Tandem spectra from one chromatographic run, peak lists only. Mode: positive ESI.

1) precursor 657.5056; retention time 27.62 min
 mass/charge   norm. int.
=========================
    641.4949           15
    640.4368            9
    600.3719           11
    599.3616           12
    521.7217           11
    375.2978           44
    353.6865            9
    321.2357           12
    320.3865           22
    319.2092          100

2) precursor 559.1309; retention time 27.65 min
 mass/charge   norm. int.
=========================
    541.2376           74
    540.1798          100
    513.2607           42
    500.3343           25
    499.3603           91
    490.7578           20
    476.3093           20
    422.9440           46
    400.9037           18
    381.0767           25

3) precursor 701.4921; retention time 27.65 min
 mass/charge   norm. int.
=========================
    684.6206            8
    683.4833          100
    666.3641            8
    657.5035           19
    638.3025            7
    632.9700           16
    619.5387            9
    602.5027            9
    591.4681           10
    564.8370           10

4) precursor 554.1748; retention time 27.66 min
 mass/charge   norm. int.
=========================
    537.3030           33
    536.2994           72
    535.3879           47
    511.4953           28
    493.4409           52
    472.3091           32
    471.3146           24
    392.3963           28
    370.9966          100
    319.2368           29

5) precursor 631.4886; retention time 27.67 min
 mass/charge   norm. int.
=========================
    613.3809           19
    602.4939            7
    589.6647            8
    562.8628            8
    494.9496           11
    375.2191           69
    343.1156           30
    319.1829          100
    311.0816            7
    253.2520            9

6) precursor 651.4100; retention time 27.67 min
 mass/charge   norm. int.
=========================
    633.2994           32
    591.3796           54
    590.4225           17
    582.6309           36
    514.7938           43
    505.4080           44
    491.2180           89
    477.3381          100
    446.7816           20
    395.1875           74

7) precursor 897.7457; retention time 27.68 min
 mass/charge   norm. int.
=========================
    694.6025            5
    642.5593           12
    641.4713          100
    616.3565            5
    615.5243           39
    614.5195           11
    613.5212           42
    321.2975           13
    320.2188            9
    319.2187           20

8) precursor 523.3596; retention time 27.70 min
 mass/charge   norm. int.
=========================
    514.9471           11
    506.3265           17
    505.2227           83
    472.3170            7
    463.2793           47
    455.0605           15
    387.4486           11
    313.1790           14
    267.1453           63
    210.9959          100

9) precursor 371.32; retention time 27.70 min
 mass/charge   norm. int.
=========================
    354.9749           38
    353.1718            7
    328.8632            8
    311.2374            6
    290.1176            7
    259.0003          100
    240.8546           49
    146.9736           65
    128.9326           78
    110.9893           14

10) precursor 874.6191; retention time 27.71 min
 mass/charge   norm. int.
=========================
    857.4352          100
    815.2767           71
    793.4594           37
    729.3203           52
    705.7135           37
    687.6248           32
    617.2368           33
    601.2418           60
    490.5770           26
    431.9698           31

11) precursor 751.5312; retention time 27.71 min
 mass/charge   norm. int.
=========================
    733.3609           15
    692.8538            6
    691.4300           74
    683.9233            4
    682.6787            9
    631.4626           23
    614.5629            7
    591.5668            5
    497.2421           67
    495.2223          100

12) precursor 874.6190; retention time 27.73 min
 mass/charge   norm. int.
=========================
    857.2381           22
    856.4050           40
    855.6141           42
    826.2389           30
    756.5585           20
    745.2851           21
    737.4888           19
    696.3181           16
    617.7104          100
    491.5677           16

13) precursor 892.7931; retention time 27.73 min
 mass/charge   norm. int.
=========================
    874.2296           67
    824.5837           54
    803.5175           51
    756.3556           61
    697.6995           43
    627.4926           50
    611.5695           51
    569.3527           91
    552.2689           50
    522.6741          100

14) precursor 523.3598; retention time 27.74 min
 mass/charge   norm. int.
=========================
    506.3415           22
    505.1071           18
    481.1759           13
    464.3947           13
    443.1857           12
    313.2992           11
    268.0469           16
    267.0953           36
    212.0140           14
    211.0793          100

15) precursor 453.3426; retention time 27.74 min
 mass/charge   norm. int.
=========================
    436.4545            4
    435.3016          100
    417.1663            4
    411.1068           35
    336.2770           12
    209.1344            8

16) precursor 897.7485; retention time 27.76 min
 mass/charge   norm. int.
=========================
    839.3004           13
    642.5919          100
    641.5432           49
    616.5354           57
    615.4706           34
    614.5702           83
    613.4732           14
    322.3711           19
    321.2263           37
    319.3187           35

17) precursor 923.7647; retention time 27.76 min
 mass/charge   norm. int.
=========================
    865.4615           26
    809.8428           14
    805.3712           14
    642.5599           80
    641.4500          100
    640.4125           50
    639.7042           41
    626.4643           18
    625.4841           15
    431.1473           11

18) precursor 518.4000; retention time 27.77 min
 mass/charge   norm. int.
=========================
    501.1616           50
    500.2525           86
    490.0816           17
    483.3675          100
    476.2249           16
    473.0074           85
    412.1650           12
    406.3585           16
    394.4182           12
    245.0960           39

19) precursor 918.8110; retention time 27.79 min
 mass/charge   norm. int.
=========================
    901.5792           27
    900.1989           43
    863.3948           27
    860.8570           27
    858.5643           46
    846.1111           32
    841.5754          100
    839.7984           32
    661.6086           37
    660.7792           40

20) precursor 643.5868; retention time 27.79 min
 mass/charge   norm. int.
=========================
    627.1089          100
    626.4489           87
    604.3724           67
    599.4112           63
    567.0388           58
    561.4271           55
    558.6074           66
    553.4846           61
    545.2656           62
    212.1084           70

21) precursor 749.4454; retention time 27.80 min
 mass/charge   norm. int.
=========================
    731.2138           10
    713.3831           17
    696.1790           37
    691.0875            6
    689.3557          100
    681.0668            7
    673.5029            8
    629.3466           24
    583.3719            6
    562.5730            6

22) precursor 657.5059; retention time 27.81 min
 mass/charge   norm. int.
=========================
    640.3119           11
    639.3535           23
    611.0148            7
    599.0788            5
    535.5324            7
    520.8951            8
    486.4052            7
    376.3088            5
    375.3580           27
    319.1930          100

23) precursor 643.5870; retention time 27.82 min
 mass/charge   norm. int.
=========================
    625.8539           57
    625.3098           84
    599.5107           56
    562.4271           53
    538.3693           63
    507.0366          100
    497.5792           56
    386.9308           46
    355.3208           44
    257.1568           61

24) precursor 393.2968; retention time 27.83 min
 mass/charge   norm. int.
=========================
    375.2539           22
    352.2886            8
    347.3208            7
    342.1912            7
    322.1434            7
    311.1133           14
    295.2469            8
    281.1155          100
    249.2679           12
    188.1866           11

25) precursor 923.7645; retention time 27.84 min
 mass/charge   norm. int.
=========================
    864.5470           19
    641.4674          100
    640.5192            6
    639.5829           42
    627.4241            5
    625.4938            6
    613.6908            5
    321.2759           10
    319.1379           10

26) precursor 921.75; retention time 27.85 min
 mass/charge   norm. int.
=========================
    903.4672           27
    886.7646            8
    884.8816            9
    861.5067          100
    860.8196            8
    801.4496           15
    639.3962           42
    635.3704            7
    619.4456            9
    601.6250            9

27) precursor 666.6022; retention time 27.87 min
 mass/charge   norm. int.
=========================
    649.2386           24
    648.4337           24
    607.4383          100
    606.5147           57
    506.4680           51
    492.3360           95
    478.4507           49
    413.2797           23
    297.1762           23
    213.1463           37

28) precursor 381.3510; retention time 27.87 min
 mass/charge   norm. int.
=========================
    311.2825          100
    299.2945           81
    257.2390           71
    255.1592           68
    245.0949           79
    243.2370           75
    217.0865           64
    203.1465           78
    189.0970           69
    161.0009           97

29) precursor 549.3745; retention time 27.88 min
 mass/charge   norm. int.
=========================
    531.2772           62
    521.3692           23
    491.3360           23
    489.3721           46
    481.1156           25
    377.3987           20
    367.2032           29
    353.1252           27
    267.1234           86
    211.1264          100

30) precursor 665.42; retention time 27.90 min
 mass/charge   norm. int.
=========================
    608.2625           12
    605.3938           49
    505.3986           23
    491.2925          100
    477.3752           29
    454.3804            8
    453.3044           35
    409.1099           52
    213.1860           14
    212.1245           69

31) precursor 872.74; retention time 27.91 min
 mass/charge   norm. int.
=========================
    854.1288            8
    812.6021           14
    788.0926            7
    766.4178            9
    615.4908          100
    614.9597           18
    613.6822            8
    575.1262           10
    523.3632            8
    321.2826           49

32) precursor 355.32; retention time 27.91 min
 mass/charge   norm. int.
=========================
    337.2334            9
    331.9601           30
    331.2134           20
    314.1761          100
    313.2142           69
    296.2123            9
    295.3133            6
    285.0712            6
    273.1971            7
    218.9124            8

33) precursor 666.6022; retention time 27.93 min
 mass/charge   norm. int.
=========================
    650.4153           19
    649.2241           16
    609.4265           14
    608.2033           29
    607.2933          100
    599.6847           19
    598.8560           12
    531.5020           13
    530.6871           36
    463.1001           12

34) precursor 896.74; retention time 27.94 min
 mass/charge   norm. int.
=========================
    836.6916            6
    692.7495            4
    639.5295          100
    613.4716           79
    319.2803           51

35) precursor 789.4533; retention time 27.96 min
 mass/charge   norm. int.
=========================
    515.2330          100

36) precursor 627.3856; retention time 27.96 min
 mass/charge   norm. int.
=========================
    609.1450           11
    490.7684            6
    374.9523            5
    374.2968            6
    373.1717            4
    246.9582          100

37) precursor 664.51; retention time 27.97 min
 mass/charge   norm. int.
=========================
    608.3525           40
    605.5555            9
    604.8146           11
    552.2609           10
    505.3131            6
    491.3388           13
    477.2580           11
    453.3030           31
    409.3631           10
    212.1689          100

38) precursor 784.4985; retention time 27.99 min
 mass/charge   norm. int.
=========================
    767.0309           29
    766.2396          100
    737.9647           30
    724.3298           39
    699.4631           32
    605.3844           43
    577.5886           30
    487.2331           27
    331.1559           49
    323.2441           23

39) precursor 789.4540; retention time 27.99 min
 mass/charge   norm. int.
=========================
    730.1644            4
    533.3807            7
    516.2411          100
    515.1711           85

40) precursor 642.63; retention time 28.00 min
 mass/charge   norm. int.
=========================
    335.3466          100
    308.3074            7

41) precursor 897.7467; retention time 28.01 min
 mass/charge   norm. int.
=========================
    694.7547            7
    642.5797           21
    641.4976          100
    616.6523            5
    615.4398           36
    614.4257           10
    613.4164           44
    599.4427            5
    321.2834           14
    319.2502           41

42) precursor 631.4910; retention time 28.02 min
 mass/charge   norm. int.
=========================
    613.5671           41
    587.7189           23
    569.3098           18
    562.7607           27
    531.3868           12
    499.8048           13
    458.9101           20
    375.2650           54
    351.2220           12
    319.2160          100

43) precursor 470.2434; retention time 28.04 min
 mass/charge   norm. int.
=========================
    453.1837          100
    452.3833            8
    451.3008           13
    388.2050            5
    371.3946            5

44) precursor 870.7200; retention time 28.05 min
 mass/charge   norm. int.
=========================
    834.4416            4
    802.2521            5
    734.3338            5
    718.5598            4
    703.3876            6
    627.6959            5
    613.4700          100
    320.2250            5
    319.0665           24

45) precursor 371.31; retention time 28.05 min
 mass/charge   norm. int.
=========================
    371.3151           18
    354.4240           10
    353.1175           11
    328.9996           11
    258.9703          100
    240.8010           25
    235.0038           12
    146.9707           58
    128.9440           66
    110.9823           14

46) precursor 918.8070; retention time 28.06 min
 mass/charge   norm. int.
=========================
    901.6537           36
    883.8142           42
    859.5438          100
    782.5539           45
    747.5009           40
    662.7731           34
    617.5307           75
    603.7980           31
    601.6234           54
    591.6935           51

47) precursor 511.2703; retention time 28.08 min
 mass/charge   norm. int.
=========================
    493.4368           82
    492.9143           28
    451.2683           26
    430.1930           24
    429.2094           54
    375.3189           23
    365.2919           78
    343.1747           52
    333.0840          100
    283.0810           29

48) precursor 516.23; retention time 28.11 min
 mass/charge   norm. int.
=========================
    499.2138           22
    498.4246          100
    497.2361           59
    447.9970           28
    447.3272           45
    434.4685           39
    419.1163           27
    416.3015           23
    349.1483           22
    322.2083           27

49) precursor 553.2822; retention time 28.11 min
 mass/charge   norm. int.
=========================
    535.3450          100
    534.3662           41
    510.2493           16
    508.3892           18
    507.1975           40
    493.3848           59
    484.9449           16
    470.3347           16
    466.1500           18
    391.1986           18

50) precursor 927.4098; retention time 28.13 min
 mass/charge   norm. int.
=========================
    908.6099           19
    890.4940            7
    866.5416           22
    776.4780            7
    669.6336            9
    644.4376           16
    643.6185            9
    642.5060           13
    641.3958           13
    475.1601          100

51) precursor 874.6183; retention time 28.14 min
 mass/charge   norm. int.
=========================
    815.3644           23
    805.4485           16
    797.3068           24
    701.6583           15
    670.9873           13
    655.1176           14
    638.9028           34
    637.4260           18
    617.5202          100
    616.6382           27

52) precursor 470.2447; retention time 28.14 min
 mass/charge   norm. int.
=========================
    454.1832          100
    453.1560           35
    430.0233            8
    217.8946            6

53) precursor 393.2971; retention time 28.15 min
 mass/charge   norm. int.
=========================
    393.2970          100
    375.1789           15
    369.4357            4
    365.1633            6
    337.3830            4
    325.2034            5
    281.1270           56
    277.2907            4
    273.1876            4
    269.1881            3

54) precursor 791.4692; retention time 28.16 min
 mass/charge   norm. int.
=========================
    791.4645           41
    731.4383            4
    543.2963           34
    489.2458          100

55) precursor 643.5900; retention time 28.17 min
 mass/charge   norm. int.
=========================
    336.3301           23
    335.3480          100

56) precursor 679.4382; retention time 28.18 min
 mass/charge   norm. int.
=========================
    661.4021           39
    619.3655           20
    618.3209           10
    506.1466            5
    505.4036          100
    491.2982           84
    490.3272            6
    423.2072           78
    249.1779           11
    226.8744            7

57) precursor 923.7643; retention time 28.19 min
 mass/charge   norm. int.
=========================
    864.4922            9
    667.4918            4
    641.5102          100
    640.2670            4
    639.4794           54
    625.5645            5
    321.2975            8
    319.2036           27

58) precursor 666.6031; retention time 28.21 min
 mass/charge   norm. int.
=========================
    650.1288           16
    649.3322           30
    648.2442           45
    620.1290           17
    607.3727           47
    606.3443          100
    580.2133           15
    546.4487           17
    530.6735           18
    213.1592           22

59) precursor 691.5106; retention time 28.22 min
 mass/charge   norm. int.
=========================
    673.3796           62
    631.4178           80
    563.5765           25
    562.5270           30
    549.4730           40
    548.3969           33
    395.4013           69
    375.3687           65
    339.2599           29
    319.1916          100

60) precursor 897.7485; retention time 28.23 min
 mass/charge   norm. int.
=========================
    881.1553           13
    643.3586           19
    642.4496          100
    641.3484           31
    616.2870           32
    615.3847           13
    614.3753           20
    613.4461           13
    322.1641           11
    319.3481           26

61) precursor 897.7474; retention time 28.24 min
 mass/charge   norm. int.
=========================
    837.1897           11
    760.7410           10
    640.5538          100
    639.5601           27
    614.4943           43
    613.4935           17
    320.2149            9
    319.3825           35

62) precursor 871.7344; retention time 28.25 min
 mass/charge   norm. int.
=========================
    854.6636           14
    735.7674            6
    616.7314            6
    615.5514          100
    614.6819            5
    573.4855           12
    360.9798            4
    321.3926           24

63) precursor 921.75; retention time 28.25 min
 mass/charge   norm. int.
=========================
    903.7373           12
    885.3130            8
    861.3318          100
    815.5948           13
    805.0538           15
    801.5217           33
    639.6851           45
    636.6356            9
    621.4872           11
    605.4114           11

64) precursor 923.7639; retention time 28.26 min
 mass/charge   norm. int.
=========================
    865.5433           20
    856.9835           11
    788.6401           12
    642.5262          100
    641.4846           44
    640.4772           43
    639.4397           31
    626.2997           13
    321.2290           13
    319.2072           34

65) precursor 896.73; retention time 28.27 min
 mass/charge   norm. int.
=========================
    896.7370          100
    776.3871            1
    639.4622           25
    615.2698            2
    613.3853           12
    319.2441           10

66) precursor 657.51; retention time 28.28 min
 mass/charge   norm. int.
=========================
    639.3717           17
    621.5499            8
    614.8403            7
    610.9505            6
    589.1965            6
    588.6084            7
    539.2868            8
    375.3645           36
    353.2851            6
    319.1966          100

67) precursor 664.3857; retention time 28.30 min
 mass/charge   norm. int.
=========================
    646.2377           13
    608.1934           45
    607.1658           74
    604.2260           19
    603.3701           69
    552.2061           16
    551.1551           12
    547.3660           13
    453.4298           56
    212.2353          100

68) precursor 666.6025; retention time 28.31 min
 mass/charge   norm. int.
=========================
    649.2646           25
    638.9842           14
    609.4634           16
    607.3690          100
    599.7122           13
    586.6171           14
    585.4206           12
    547.2422           20
    530.6234           23
    212.1994           14

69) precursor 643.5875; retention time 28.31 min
 mass/charge   norm. int.
=========================
    626.8161           15
    626.1643           21
    576.1274           18
    575.5777           17
    567.3531           30
    562.4585           30
    538.4238           14
    336.8435           20
    336.2695          100
    335.3595           80

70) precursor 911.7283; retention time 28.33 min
 mass/charge   norm. int.
=========================
    893.4545           10
    864.8161           15
    833.8984           12
    655.2951           17
    654.5316           65
    626.3555           11
    615.5928           11
    614.4970          100
    613.4089           42
    576.6996            9

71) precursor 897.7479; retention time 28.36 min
 mass/charge   norm. int.
=========================
    642.5123           12
    641.4995          100
    640.7516            8
    616.3939            6
    615.5359           40
    614.5187            9
    613.4778           36
    599.6727            7
    321.3400           16
    319.3293           22

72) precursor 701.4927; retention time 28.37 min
 mass/charge   norm. int.
=========================
    683.4350          100
    657.4435           16
    643.4194            9
    640.7827            9
    617.5929            9
    591.7563           29
    588.6794            8
    533.4907           10
    468.1008            8
    457.3424           10

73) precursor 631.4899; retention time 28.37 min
 mass/charge   norm. int.
=========================
    614.3945           12
    613.3098           26
    596.2963            9
    501.1987           12
    469.3394           10
    431.4311           12
    375.3534           56
    343.0591           18
    323.3183           22
    319.3206          100

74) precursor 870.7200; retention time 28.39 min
 mass/charge   norm. int.
=========================
    810.3640            5
    734.1146            7
    711.0688            4
    613.4825          100
    551.5268            4
    319.2187           62

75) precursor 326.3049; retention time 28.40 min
 mass/charge   norm. int.
=========================
    312.2748           16
    309.2942           31
    308.2661           43
    243.1592           16
    233.1537           73
    229.0999           18
    228.1368           62
    215.0034          100
    152.9937           26
    131.1317           21

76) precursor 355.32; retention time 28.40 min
 mass/charge   norm. int.
=========================
    332.0698           30
    331.0369           33
    314.1408          100
    313.2055           94
    296.1552            8

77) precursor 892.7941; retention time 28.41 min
 mass/charge   norm. int.
=========================
    883.7960           58
    858.3036           92
    849.7897           71
    832.5087           61
    831.3047           58
    810.5787           75
    784.3257           63
    712.5576           59
    684.5287           70
    601.7155          100

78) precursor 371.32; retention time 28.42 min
 mass/charge   norm. int.
=========================
    354.3841           15
    353.1064            7
    328.8506            9
    315.1168            9
    313.1122           10
    258.9541          100
    240.7543           26
    146.9195           64
    128.8718           57
    110.9777            8

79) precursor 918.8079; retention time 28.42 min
 mass/charge   norm. int.
=========================
    901.0848           49
    883.1391           73
    875.3695           43
    861.6578          100
    859.5162           50
    850.3059           39
    782.4299           65
    619.9799           43
    619.4283           59
    601.6207           39

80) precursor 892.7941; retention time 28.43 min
 mass/charge   norm. int.
=========================
    874.7436           20
    833.5864          100
    801.2830           19
    773.4771           39
    691.5049           14
    679.4645           23
    666.0979           13
    619.5771           40
    593.6605           28
    575.6749           10

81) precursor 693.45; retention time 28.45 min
 mass/charge   norm. int.
=========================
    675.5107           15
    633.3743           43
    624.6743           13
    556.6834           17
    556.1834            7
    519.5534            9
    505.3028          100
    488.8719            9
    437.3693           30
    395.0706            7

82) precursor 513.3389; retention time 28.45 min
 mass/charge   norm. int.
=========================
    505.0876           19
    496.2200           44
    495.3275          100
    494.3051           19
    468.4673           26
    467.1145           20
    454.3257           29
    432.2398           30
    431.4048           24
    377.3316           23

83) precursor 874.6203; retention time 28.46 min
 mass/charge   norm. int.
=========================
    858.2915           34
    857.5050           95
    856.5755           38
    822.3961           33
    815.5648          100
    806.4512           40
    800.6878           41
    738.8144           31
    642.6523           36
    591.2661           29

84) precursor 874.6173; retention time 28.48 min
 mass/charge   norm. int.
=========================
    855.8587           36
    762.5034           20
    617.5031          100
    616.5599           23
    615.8275           28
    615.2846           21
    575.5532           36
    421.1990           24
    322.3084           23
    321.3285           25

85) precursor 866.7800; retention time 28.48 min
 mass/charge   norm. int.
=========================
    822.4380           10
    806.3010          100
    803.6674           10
    750.5073           13
    748.7024           12
    746.3147           10
    593.4364           16
    578.5225           13
    575.3234           12
    338.8943           10

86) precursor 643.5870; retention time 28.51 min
 mass/charge   norm. int.
=========================
    625.2596           52
    599.1938           43
    583.4958           46
    574.8559           44
    537.5615           43
    347.2142           68
    336.6522           66
    335.9966           46
    308.3653          100
    212.2037           50

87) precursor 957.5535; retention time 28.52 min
 mass/charge   norm. int.
=========================
    795.5616            9
    705.7344            5
    705.2281           33
    655.2526          100
    493.2914            7

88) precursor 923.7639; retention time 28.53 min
 mass/charge   norm. int.
=========================
    864.4149           20
    787.7694            4
    641.4728          100
    639.4008           54
    625.4850            6
    321.3960           11
    319.2649           13

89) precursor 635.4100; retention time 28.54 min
 mass/charge   norm. int.
=========================
    617.3367           27
    575.4515           51
    566.5886           47
    505.3697           53
    498.6595          100
    491.3690           58
    475.2069           22
    461.3400           23
    430.8575           41
    379.2046           21

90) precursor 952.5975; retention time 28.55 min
 mass/charge   norm. int.
=========================
    935.7968           15
    891.5283          100
    867.7604            7
    831.4479           19
    778.2503            9
    671.4767            6
    669.4138           13
    655.5291           57
    653.4924           19
    319.2027           11

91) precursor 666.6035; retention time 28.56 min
 mass/charge   norm. int.
=========================
    649.5327           58
    648.3802           57
    607.2371           92
    606.3179          100
    549.8019           32
    546.3615           31
    530.6727           37
    427.3334           30
    213.2003           35
    212.0025           72

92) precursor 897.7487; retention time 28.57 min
 mass/charge   norm. int.
=========================
    762.8589            8
    642.4687          100
    641.4766           32
    616.4507           47
    615.6099           37
    614.4796           45
    613.4000           37
    321.2204           27
    320.2313           20
    319.2587           42

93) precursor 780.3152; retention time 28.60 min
 mass/charge   norm. int.
=========================
    763.0309          100
    719.4570            8
    549.0211           13
    509.1687           12

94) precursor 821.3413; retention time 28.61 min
 mass/charge   norm. int.
=========================
    803.0471            7
    782.6622            7
    774.7929           10
    761.4614          100
    760.5480           15
    752.6347           11
    705.0090            7
    701.3528           34
    684.6232           11
    641.3348            7

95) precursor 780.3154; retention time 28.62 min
 mass/charge   norm. int.
=========================
    764.0475          100
    763.0713           25
    720.4579            4
    550.2626           10
    549.2234            5
    510.2971            5

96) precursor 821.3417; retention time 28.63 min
 mass/charge   norm. int.
=========================
    803.7842           11
    780.0273           16
    775.4257           15
    763.2394           16
    762.4250           84
    761.4413          100
    702.5834            9
    701.3442           25
    642.4580           10
    626.0806           10

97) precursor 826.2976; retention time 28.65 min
 mass/charge   norm. int.
=========================
    807.9057           60
    765.3333          100
    744.5715           66
    705.4671           75
    695.1279           51
    657.7914           52
    639.7870           79
    597.5884           76
    543.5519           77
    529.4368           71

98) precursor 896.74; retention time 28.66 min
 mass/charge   norm. int.
=========================
    639.4532          100
    613.4606           40
    319.1625           33

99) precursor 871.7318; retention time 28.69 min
 mass/charge   norm. int.
=========================
    615.3931          100
    589.5618            5
    321.2527           27

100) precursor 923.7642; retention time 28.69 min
 mass/charge   norm. int.
=========================
    907.3672            8
    647.4187            8
    642.5147          100
    641.5425           60
    640.5153           58
    639.6212           34
    628.7963            8
    626.4867            8
    320.3558           19
    319.0758           18

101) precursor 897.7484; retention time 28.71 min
 mass/charge   norm. int.
=========================
    782.2348            5
    642.3489           12
    641.4504          100
    615.4505           44
    614.4709           13
    613.4727           58
    599.4099            7
    321.2148           22
    320.3058            5
    319.2637           32

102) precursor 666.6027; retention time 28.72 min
 mass/charge   norm. int.
=========================
    650.4146           14
    639.3501           13
    631.2532           24
    622.1891           12
    610.8542           15
    608.4948           16
    607.3578          100
    598.8150           12
    586.1586           18
    212.1270           19

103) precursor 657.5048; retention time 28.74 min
 mass/charge   norm. int.
=========================
    640.2014           12
    639.1818           48
    621.4845           17
    615.5627           12
    614.1270           11
    593.4805           11
    588.9092           15
    570.7587           18
    375.2902           65
    319.2591          100

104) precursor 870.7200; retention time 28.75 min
 mass/charge   norm. int.
=========================
    852.4738            4
    810.3779            8
    614.6351           11
    613.4637          100
    319.3329           59

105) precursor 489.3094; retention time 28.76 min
 mass/charge   norm. int.
=========================
    471.3369            5
    433.2811           18
    429.2695            6
    420.7490           11
    377.0018            5
    352.7508            7
    310.1284            7
    309.1356          100
    291.1102           25
    252.9893           20

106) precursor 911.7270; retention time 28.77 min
 mass/charge   norm. int.
=========================
    893.7073           26
    825.1576           17
    655.5230           20
    654.5364           35
    653.5145           31
    629.5869           18
    628.5070           15
    625.4451           14
    614.4396          100
    613.4365           80

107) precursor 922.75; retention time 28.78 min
 mass/charge   norm. int.
=========================
    862.5112            7
    786.4664            7
    640.4862            7
    639.5153          100
    319.2174           19

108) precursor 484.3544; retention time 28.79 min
 mass/charge   norm. int.
=========================
    467.0455           16
    466.5114            5
    465.9214            8
    429.1923            6
    427.1668            5
    411.1807          100
    385.3546            5
    317.3831            4
    306.1744           33
    274.1267           27

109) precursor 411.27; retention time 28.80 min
 mass/charge   norm. int.
=========================
    369.1334           83
    355.1312          100
    343.0254           11
    327.1316            5
    231.0199            4

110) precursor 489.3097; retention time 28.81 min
 mass/charge   norm. int.
=========================
    472.1227            5
    433.2007           14
    429.3306            5
    377.1900            9
    310.1103            9
    309.0798          100
    292.0614            8
    291.0519           20
    253.0232           15
    212.0936           21

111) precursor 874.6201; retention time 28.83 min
 mass/charge   norm. int.
=========================
    856.4100           39
    855.7409           35
    811.6580           20
    701.6640           32
    671.6080           27
    637.4674           18
    617.4349          100
    616.3352           84
    615.5872           30
    576.3583           29

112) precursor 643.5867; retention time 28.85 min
 mass/charge   norm. int.
=========================
    625.4739           25
    608.1031           14
    583.3145           11
    524.4915            9
    506.8321           22
    443.3854           10
    347.1617           16
    336.3680           33
    335.3891          100
    309.3723           13

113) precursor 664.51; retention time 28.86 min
 mass/charge   norm. int.
=========================
    608.3424           40
    607.6687           19
    607.1605           16
    605.3714           59
    604.5312           21
    544.6118           12
    506.4320           13
    478.1245           15
    453.3682           50
    212.1326          100

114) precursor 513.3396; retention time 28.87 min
 mass/charge   norm. int.
=========================
    504.8633           53
    496.2751           48
    495.2812           73
    485.2535           67
    453.3004           50
    431.1942          100
    423.8324           52
    394.4223           47
    377.2321           50
    346.4151           58

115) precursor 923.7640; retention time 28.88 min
 mass/charge   norm. int.
=========================
    642.0775            4
    641.4224          100
    639.4062           59
    627.4906            5
    625.5345            6
    321.2871            8
    319.1667           16

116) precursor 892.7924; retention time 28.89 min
 mass/charge   norm. int.
=========================
    875.5323            8
    858.6646            8
    857.4092           17
    854.9007            7
    835.4898           20
    834.8675            8
    833.5035          100
    773.4426           15
    656.5870            8
    593.6425            8

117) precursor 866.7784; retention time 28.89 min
 mass/charge   norm. int.
=========================
    848.4691           23
    806.4267          100
    802.4205           11
    767.1205           10
    746.4803           28
    692.2769            8
    686.3729           14
    679.4723           10
    644.5175            8
    586.5944            8

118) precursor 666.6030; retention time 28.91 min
 mass/charge   norm. int.
=========================
    631.3406           28
    623.2890           29
    608.4892           29
    607.3855           99
    606.1912          100
    546.3062           43
    530.9799           64
    514.8011           27
    446.7081           40
    212.2113           51

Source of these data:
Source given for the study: sea water
MS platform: TSQ Vantage (Thermo Scientific)
Run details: material: surface seawater; method: reverse phase LC, TSQ Vantage SRM, ESI; setting: coastal bay, surface water
Project: MetaboLights MTBLS293 - GNPS Metabolites from surface seawater collected in Narragansett Bay
Keywords: sea water
MassIVE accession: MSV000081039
